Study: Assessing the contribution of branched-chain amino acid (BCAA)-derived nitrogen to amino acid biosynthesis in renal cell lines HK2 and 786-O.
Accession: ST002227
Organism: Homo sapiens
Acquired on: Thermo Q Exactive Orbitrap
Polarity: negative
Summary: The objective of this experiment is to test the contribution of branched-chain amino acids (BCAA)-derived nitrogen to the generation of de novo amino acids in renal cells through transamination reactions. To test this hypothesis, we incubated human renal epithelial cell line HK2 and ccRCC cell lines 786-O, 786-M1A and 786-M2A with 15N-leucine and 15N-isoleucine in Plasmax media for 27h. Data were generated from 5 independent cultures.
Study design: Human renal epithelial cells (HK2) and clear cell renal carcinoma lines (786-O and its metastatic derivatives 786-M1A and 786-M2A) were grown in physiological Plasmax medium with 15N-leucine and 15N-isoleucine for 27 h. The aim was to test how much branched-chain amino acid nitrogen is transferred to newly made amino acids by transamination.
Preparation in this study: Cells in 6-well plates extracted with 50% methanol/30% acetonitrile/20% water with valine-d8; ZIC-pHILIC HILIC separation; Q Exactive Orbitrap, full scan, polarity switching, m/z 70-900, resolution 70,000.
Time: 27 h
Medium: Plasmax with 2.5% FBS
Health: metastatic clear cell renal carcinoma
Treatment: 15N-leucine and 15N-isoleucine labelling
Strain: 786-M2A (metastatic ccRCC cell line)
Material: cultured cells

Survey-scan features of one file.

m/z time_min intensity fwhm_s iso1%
105.936 20.17 5.4e5 10 -
123.902 20.17 4.1e5 17 -
96.977 20.17 1.9e5 23 -
85.029 20.23 2.1e5 13 -
105.936 20.27 4.9e5 10 -
157.123 20.30 8.1e5 14 -
156.943 20.32 9.5e5 21 1
122.967 20.32 2.6e5 44 -
117.928 20.32 2.4e5 70 -
192.911 20.32 1.2e5 135 -
114.934 20.32 1.1e5 150 -
123.902 20.34 3.9e5 13 -
80.917 20.34 1.9e5 9 -
76.970 20.34 1.7e5 10 -
94.964 20.36 1.3e5 185 -
125.900 20.42 1.4e5 9 -
164.939 20.42 9.0e4 126 -
105.936 20.45 5.1e5 6 -
115.040 20.47 1.9e5 15 -
96.977 20.47 1.8e5 17 -
122.967 20.47 1.7e5 8 -
123.902 20.49 4.3e5 8 -
190.918 20.49 8.8e4 140 -
148.961 20.51 5.7e4 115 -
125.900 20.60 1.4e5 12 -
322.862 20.60 5.9e4 128 -
129.092 20.62 5.0e5 31 -
84.009 20.62 4.6e5 48 -
123.902 20.62 4.0e5 8 -
115.040 20.62 2.0e5 21 -
256.890 20.62 9.7e4 135 -
154.959 20.64 8.0e4 155 -
98.025 20.66 2.2e5 16 -
156.943 20.71 8.6e5 10 -
134.961 20.71 2.7e5 68 -
143.915 20.71 1.9e5 192 -
118.009 20.71 1.3e5 220 -
172.957 20.73 9.2e5 16 -
120.972 20.73 4.2e5 72 -
165.019 20.73 2.6e5 223 -
85.029 20.75 2.2e5 21 -
89.024 20.75 1.9e5 49 -
123.902 20.77 4.1e5 9 -
96.977 20.77 1.9e5 18 -
191.019 20.77 1.6e5 187 -
168.961 20.77 1.2e5 111 -
172.970 20.79 1.8e5 169 -
125.900 20.79 1.7e5 18 -
172.957 20.88 9.3e5 8 -
156.943 20.90 8.2e5 12 -
123.902 20.92 3.9e5 10 -
76.970 20.96 1.8e5 22 -
144.975 21.00 5.6e5 23 -
123.902 21.03 4.2e5 7 -
85.029 21.03 2.1e5 12 -
96.977 21.03 1.9e5 28 -
115.040 21.03 1.9e5 13 -
125.900 21.03 1.4e5 9 -
388.834 21.03 6.3e4 124 -
120.972 21.05 3.6e5 8 -
95.980 21.11 2.9e5 70 -
129.092 21.13 4.9e5 13 -
93.001 21.16 2.9e5 341 -
80.917 21.18 2.8e5 62 -
156.943 21.22 5.4e5 6 -
140.919 21.22 1.9e5 221 -
120.972 21.29 2.7e5 6 -
235.121 21.29 9.7e4 27 -
107.934 21.33 4.3e5 26 -
142.917 21.33 2.0e5 218 -
89.024 21.33 1.8e5 42 -
78.919 21.37 2.1e5 155 -
126.905 21.37 8.3e4 35 -
96.977 21.39 1.8e5 8 -
76.970 21.43 1.7e5 9 -
92.021 21.46 1.7e5 87 -
138.019 21.50 4.4e5 41 -
78.919 21.50 2.2e5 49 -
115.040 21.52 2.0e5 42 -
146.024 21.52 1.8e5 155 -
95.980 21.59 2.4e5 7 -
96.977 21.59 1.9e5 9 -
96.009 21.61 1.6e5 86 -
96.969 21.63 5.5e5 22 -
76.970 21.63 1.6e5 5 -
95.980 21.65 2.5e5 45 -
123.902 21.67 7.7e5 204 -
107.934 21.67 6.2e5 23 -
167.851 21.67 6.0e5 39 -
129.092 21.67 5.3e5 13 -
83.036 21.67 7.4e4 124 -
157.123 21.72 8.6e5 83 -
118.918 21.72 9.9e4 18 -
144.975 21.76 5.5e5 22 -
80.917 21.76 2.4e5 7 -
84.009 21.78 4.8e5 34 5
337.906 21.78 5.6e4 30 -
116.928 21.81 5.7e5 5 -
205.159 21.81 3.0e5 32 14
80.917 21.89 2.4e5 13 -
116.928 21.93 4.9e5 76 -
115.040 21.96 1.9e5 12 -
84.009 22.04 5.0e5 16 -
118.918 22.04 9.3e4 13 -
80.917 22.06 2.1e5 10 -
115.040 22.06 1.9e5 114 -
89.024 22.06 1.8e5 101 -
129.092 22.11 5.5e5 28 -
96.969 22.19 4.1e5 12 -
85.029 22.19 2.3e5 81 -
76.970 22.22 1.6e5 12 -
118.918 22.22 1.2e5 7 -
121.029 22.32 5.9e5 10 -
125.900 22.32 2.8e5 79 -
98.025 22.32 2.4e5 120 -
84.009 22.34 5.1e5 15 -
107.934 22.39 6.2e5 56 -
144.975 22.39 5.4e5 19 -
125.900 22.41 2.3e5 7 -
414.846 22.41 5.7e4 66 -
78.919 22.43 1.5e5 36 -
80.965 22.45 1.5e5 191 -
121.029 22.54 5.5e5 13 -
94.993 22.56 3.8e5 22 -
397.859 22.58 8.1e4 168 -
76.970 22.64 1.5e5 10 -
341.868 22.64 5.9e4 75 -
157.123 22.67 9.2e5 128 -
145.123 22.67 2.0e5 116 -
144.975 22.80 5.1e5 58 -
80.012 22.80 2.1e5 149 -
107.934 22.82 6.2e5 54 -
95.980 22.82 2.6e5 71 -
125.900 22.84 2.8e5 138 -
84.009 22.88 5.3e5 35 -
118.918 22.88 9.3e4 5 -
94.993 22.93 2.7e5 9 -
76.970 22.93 1.5e5 13 -
78.919 22.93 1.3e5 28 -
129.092 22.97 5.5e5 27 -
102.064 22.97 1.5e5 128 -
80.917 23.03 1.5e5 10 -
114.936 23.07 2.1e5 109 -
76.970 23.07 1.7e5 7 -
94.993 23.10 2.5e5 7 -
76.970 23.16 1.6e5 5 -
121.029 23.20 6.0e5 23 -
84.009 23.27 5.0e5 40 -
94.993 23.29 2.1e5 10 -
93.001 23.29 2.0e5 34 -
118.918 23.29 7.6e4 5 -
76.970 23.38 1.5e5 13 -
129.092 23.40 5.4e5 54 -
78.919 23.44 1.2e5 89 -
450.842 23.46 5.7e4 75 -
96.009 23.50 1.7e5 96 -
121.029 23.53 6.0e5 10 -
94.993 23.53 1.8e5 12 -
114.936 23.57 2.0e5 31 -
121.029 23.68 5.8e5 17 -
84.009 23.70 4.7e5 9 -
94.993 23.72 1.6e5 9 -
76.970 23.74 1.6e5 21 -
138.019 23.79 4.8e5 138 -
84.009 23.87 4.5e5 8 -
94.993 23.87 1.6e5 8 -
76.970 23.87 1.5e5 12 -
85.029 24.02 2.2e5 6 -
94.992 24.11 1.5e5 9 -
157.123 24.13 8.8e5 32 -
90.971 24.15 8.3e5 18 -
129.092 24.15 5.1e5 9 -
115.040 24.17 1.6e5 23 -
138.019 24.24 4.8e5 32 -
84.009 24.26 4.9e5 36 -
76.970 24.26 1.7e5 14 -
80.917 24.32 1.3e5 18 -
115.040 24.37 1.8e5 13 -
76.970 24.37 1.4e5 7 -
121.029 24.39 5.9e5 29 -
94.993 24.39 1.1e5 5 -
90.971 24.47 7.4e5 21 -
129.092 24.47 5.3e5 18 -
114.936 24.50 2.4e5 52 -
76.970 24.52 1.6e5 14 -
84.009 24.54 5.2e5 9 -
85.029 24.58 2.2e5 10 -
85.029 24.67 2.5e5 6 -
76.970 24.67 1.4e5 5 -
129.092 24.69 5.4e5 10 -
103.999 24.77 3.2e5 97 -
95.980 24.77 2.4e5 57 -
76.970 24.77 1.5e5 17 -
129.092 24.84 5.4e5 8 -
121.029 24.90 6.0e5 13 -
129.092 24.90 5.1e5 5 -
78.919 24.90 1.0e5 9 -
103.999 24.93 3.3e5 8 -
